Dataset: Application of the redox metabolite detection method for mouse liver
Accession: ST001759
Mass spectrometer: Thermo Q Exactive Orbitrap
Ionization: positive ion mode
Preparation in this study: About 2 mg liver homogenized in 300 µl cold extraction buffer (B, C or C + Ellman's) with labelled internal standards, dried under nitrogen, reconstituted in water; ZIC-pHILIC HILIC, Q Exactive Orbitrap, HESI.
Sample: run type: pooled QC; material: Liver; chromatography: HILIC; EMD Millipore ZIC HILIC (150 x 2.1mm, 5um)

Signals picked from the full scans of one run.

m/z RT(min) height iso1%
111.055 6.55 3.9e4 -
159.076 6.55 3.7e4 -
191.103 6.55 3.6e4 -
220.199 6.55 1.7e4 -
326.146 6.55 1.7e4 -
274.910 6.58 3.7e4 -
120.081 6.58 2.1e4 -
205.118 6.60 4.2e4 -
112.051 6.60 3.4e4 -
266.074 6.60 3.1e4 -
294.263 6.60 2.2e4 -
417.377 6.60 2.1e4 -
116.016 6.60 1.9e4 -
146.081 6.63 2.7e4 -
221.138 6.63 2.6e4 -
191.111 6.63 2.3e4 -
151.075 6.63 1.8e4 -
181.122 6.65 2.5e4 -
191.128 6.65 2.2e4 -
322.258 6.65 2.0e4 -
240.180 6.65 1.7e4 -
261.144 6.68 8.6e4 -
174.998 6.68 8.3e4 -
229.154 6.68 3.0e4 -
245.161 6.68 2.8e4 -
322.910 6.70 4.1e4 -
786.599 6.70 3.3e4 -
820.737 6.70 2.6e4 -
510.311 6.70 2.4e4 -
81.045 6.70 2.0e4 -
182.009 6.70 2.0e4 -
215.103 6.70 1.9e4 -
221.110 6.73 1.1e5 -
239.102 6.73 6.3e4 -
196.980 6.73 3.7e4 -
136.076 6.73 2.4e4 -
354.124 6.73 2.3e4 -
174.112 6.73 2.2e4 -
346.310 6.73 2.1e4 -
187.108 6.75 3.7e4 -
178.152 6.75 3.4e4 -
304.899 6.75 3.3e4 -
367.143 6.75 3.0e4 -
344.892 6.75 2.9e4 -
250.891 6.75 2.8e4 -
686.200 6.75 2.6e4 -
159.138 6.75 2.0e4 -
445.120 6.75 1.9e4 -
194.175 6.75 1.9e4 -
235.154 6.75 1.8e4 -
197.005 6.78 6.4e4 -
218.987 6.78 4.5e4 -
143.040 6.78 3.6e4 -
601.522 6.78 3.1e4 -
234.149 6.78 2.4e4 -
156.077 6.78 2.1e4 -
654.566 6.78 2.0e4 -
712.643 6.78 2.0e4 -
279.180 6.78 1.8e4 -
234.918 6.80 7.7e4 -
175.023 6.80 6.9e4 -
282.119 6.80 6.8e4 -
340.267 6.80 3.5e4 -
154.086 6.80 3.4e4 -
123.080 6.80 2.9e4 -
170.118 6.80 2.5e4 -
144.175 6.80 2.3e4 -
317.149 6.80 2.1e4 -
422.384 6.80 1.7e4 -
471.105 6.83 3.2e4 -
410.186 6.83 2.9e4 -
332.005 6.83 2.9e4 -
334.338 6.83 2.2e4 -
372.319 6.83 2.2e4 -
496.421 6.83 2.2e4 -
371.163 6.83 2.1e4 -
293.174 6.83 2.0e4 -
126.091 6.83 2.0e4 -
759.221 6.85 2.1e4 -
494.353 6.88 2.5e4 -
223.064 6.88 2.1e4 -
148.097 6.90 1.2e5 -
188.128 6.90 6.3e4 -
170.165 6.90 4.4e4 -
400.887 6.90 2.9e4 -
665.465 6.90 2.6e4 -
425.287 6.90 2.6e4 -
288.253 6.90 2.4e4 -
358.201 6.90 2.4e4 -
405.300 6.90 2.2e4 -
416.215 6.90 2.0e4 -
88.022 6.90 1.7e4 -
127.050 6.93 9.3e4 -
158.045 6.93 4.6e4 -
125.096 6.93 2.9e4 -
164.136 6.93 2.3e4 -
426.209 6.93 2.2e4 -
116.017 6.93 2.1e4 -
378.357 6.93 2.0e4 -
191.128 6.93 1.9e4 -
